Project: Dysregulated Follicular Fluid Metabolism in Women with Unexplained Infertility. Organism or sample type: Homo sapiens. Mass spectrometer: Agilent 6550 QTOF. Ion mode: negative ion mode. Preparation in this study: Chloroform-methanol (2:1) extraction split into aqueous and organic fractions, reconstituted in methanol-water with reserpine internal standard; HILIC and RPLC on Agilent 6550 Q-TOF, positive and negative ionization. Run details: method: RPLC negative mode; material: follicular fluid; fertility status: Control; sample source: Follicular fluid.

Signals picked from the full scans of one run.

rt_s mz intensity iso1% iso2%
1005 192.9837 2.3e4 - -
1005 254.9806 2.2e4 - -
1005 266.9810 2.2e4 - -
1005 265.1409 2.1e4 - -
1005 204.9842 2.1e4 - -
1005 230.9822 1.8e4 - -
1005 339.1912 1.8e4 - -
1005 218.9827 1.8e4 - -
1005 304.9800 1.7e4 - -
1005 292.9791 1.6e4 - -
1005 130.9877 1.5e4 - -
1005 116.9917 1.5e4 - -
1005 216.9839 1.5e4 - -
1005 324.9843 1.5e4 - -
1005 286.9848 1.4e4 - -
1005 340.9856 1.4e4 - -
1005 268.9819 1.4e4 - -
1005 316.9800 1.4e4 - -
1005 418.9856 1.3e4 - -
1005 390.9876 1.3e4 - -
1005 356.9859 1.3e4 - -
1005 358.9861 1.2e4 - -
1005 374.9834 1.2e4 - -
1005 297.1446 1.2e4 - -
1005 322.9883 1.2e4 - -
1005 298.9860 1.2e4 - -
1005 342.9803 1.2e4 - -
1005 336.9852 1.2e4 - -
1005 422.9909 1.2e4 - -
1005 318.9838 1.2e4 - -
1005 368.9855 1.2e4 - -
1005 228.9849 1.1e4 - -
1005 236.9836 1.1e4 - -
1005 300.9866 1.1e4 - -
1005 380.9861 1.1e4 - -
1005 308.9873 1.1e4 - -
1005 248.9852 1.1e4 - -
1005 170.9823 1.1e4 - -
1005 290.9821 1.1e4 - -
1005 220.9791 1.1e4 - -
1005 326.9833 1.1e4 - -
1005 244.9828 1.1e4 - -
1005 348.9849 1.0e4 - -
1005 436.9888 1.0e4 - -
1005 278.9821 1.0e4 - -
1005 440.9868 1.0e4 - -
1005 276.9860 1.0e4 - -
1005 154.9877 1.0e4 - -
1005 240.9844 9.7e3 - -
1005 302.9831 9.7e3 - -
1005 376.9842 9.6e3 - -
1005 472.9892 9.6e3 - -
1005 264.9852 9.6e3 - -
1005 350.9887 9.5e3 - -
1005 196.9800 9.5e3 - -
1005 208.9798 9.4e3 - -
1005 334.9875 9.3e3 - -
1005 406.9856 9.3e3 - -
1005 382.9892 9.2e3 - -
1005 306.9867 9.2e3 - -
1005 408.9860 9.1e3 - -
1005 400.9896 9.1e3 - -
1005 262.9874 9.0e3 - -
1005 404.9888 8.9e3 - -
1005 293.1702 8.9e3 - -
1005 430.9903 8.9e3 - -
1005 398.9899 8.8e3 - -
1005 366.9830 8.8e3 - -
1005 250.9892 8.7e3 - -
1005 490.9872 8.7e3 - -
1005 232.9807 8.6e3 - -
1005 450.9914 8.5e3 - -
1005 224.9896 8.4e3 - -
1005 274.9869 8.3e3 - -
1005 142.9879 8.3e3 - -
1005 392.9877 8.3e3 - -
1005 338.9908 8.3e3 - -
1005 332.9840 8.3e3 - -
1005 364.9871 8.2e3 - -
1005 378.9876 8.2e3 - -
1005 362.9882 8.2e3 - -
1005 454.9921 8.2e3 - -
1005 194.9835 8.2e3 - -
1005 314.9855 8.1e3 - -
1005 412.9910 8.1e3 - -
1005 352.9858 8.0e3 - -
1005 396.9884 8.0e3 - -
1005 360.9886 8.0e3 - -
1005 432.9918 8.0e3 - -
1005 346.9883 8.0e3 - -
1005 312.9857 8.0e3 - -
1005 226.9890 8.0e3 - -
1005 284.9884 8.0e3 - -
1005 384.9883 7.9e3 - -
1005 504.9928 7.9e3 - -
1005 500.9914 7.8e3 - -
1005 344.9891 7.8e3 - -
1005 466.9910 7.7e3 - -
1005 414.9897 7.6e3 - -
1005 252.9844 7.6e3 - -
1005 162.9932 7.6e3 - -
1005 458.9890 7.5e3 - -
1005 522.9899 7.5e3 - -
1005 464.9915 7.5e3 - -
1005 272.9879 7.4e3 - -
1005 310.9864 7.4e3 - -
1005 462.9898 7.4e3 - -
1005 402.9902 7.4e3 - -
1005 482.9918 7.4e3 - -
1005 178.9884 7.3e3 - -
1005 200.9921 7.3e3 - -
1005 146.9829 7.3e3 - -
1005 320.9843 7.3e3 - -
1005 550.9936 7.2e3 - -
1005 424.9859 7.2e3 - -
1005 486.9935 7.2e3 - -
1005 410.9886 7.2e3 - -
1005 370.9895 7.1e3 - -
1005 168.9862 7.1e3 - -
1005 536.9950 7.1e3 - -
1005 388.9893 7.1e3 - -
1005 434.9894 7.1e3 - -
1005 260.9875 7.1e3 - -
1005 186.9921 7.1e3 - -
1005 480.9916 7.0e3 - -
1005 452.9898 7.0e3 - -
1005 426.9903 6.7e3 - -
1005 496.9939 6.7e3 - -
1005 446.9914 6.7e3 - -
1005 546.9955 6.7e3 - -
1005 604.9935 6.7e3 - -
1005 554.9937 6.6e3 - -
1005 530.9933 6.6e3 - -
1005 428.9896 6.6e3 - -
1005 614.9967 6.6e3 - -
1005 442.9905 6.6e3 - -
1005 470.9914 6.6e3 - -
1005 488.9858 6.6e3 - -
1005 474.9913 6.5e3 - -
1005 484.9911 6.5e3 - -
1005 214.9882 6.4e3 - -
1005 514.9950 6.4e3 - -
1005 532.9950 6.4e3 - -
1005 498.9928 6.4e3 - -
1005 518.9949 6.4e3 - -
1005 528.9937 6.3e3 - -
1005 444.9927 6.3e3 - -
1005 502.9917 6.2e3 - -
1005 582.9973 6.2e3 - -
1005 568.9962 6.2e3 - -
1005 460.9913 6.1e3 - -
1005 548.9938 6.1e3 - -
1005 494.9941 6.1e3 - -
1005 827.5463 6.1e3 - -
1005 296.9894 6.1e3 - -
1005 564.9965 6.1e3 - -
1005 600.9971 6.1e3 - -
1005 540.9926 6.0e3 - -
1005 492.9911 6.0e3 - -
1005 586.9961 6.0e3 - -
1005 510.9928 6.0e3 - -
1005 478.9923 6.0e3 - -
1005 182.9838 5.9e3 - -
1005 506.9925 5.9e3 - -
1005 618.9971 5.8e3 - -
1005 246.9865 5.8e3 - -
1005 572.9948 5.8e3 - -
1005 562.9951 5.8e3 - -
1005 508.9919 5.8e3 111 -
1005 538.9920 5.8e3 - -
1005 516.9930 5.7e3 - -
1005 476.9929 5.6e3 - -
1005 578.9964 5.6e3 - -
1005 524.9927 5.6e3 - -
1005 646.9992 5.6e3 - -
1005 256.9867 5.6e3 - -
1005 288.9917 5.5e3 - -
1005 560.9959 5.5e3 - -
1005 590.9964 5.5e3 - -
1005 580.9951 5.5e3 - -
1005 526.9924 5.5e3 - -
1005 166.9889 5.5e3 - -
1005 857.6478 5.4e3 60 -
1005 654.9972 5.4e3 - -
1005 544.9963 5.3e3 - -
1005 632.9989 5.3e3 - -
1005 664.9996 5.3e3 - -
1005 584.9953 5.2e3 - -
1005 534.9942 5.2e3 - -
1005 598.9960 5.2e3 - -
1005 596.9968 5.1e3 - -
1005 686.9996 5.1e3 - -
1005 576.9968 5.1e3 - -
1005 570.9960 5.1e3 - -
1005 668.9986 5.1e3 - -
1005 616.9968 5.1e3 - -
1005 556.9945 5.1e3 - -
1005 682.9999 5.0e3 - -
1005 650.9995 5.0e3 - -
1005 602.9906 5.0e3 - -
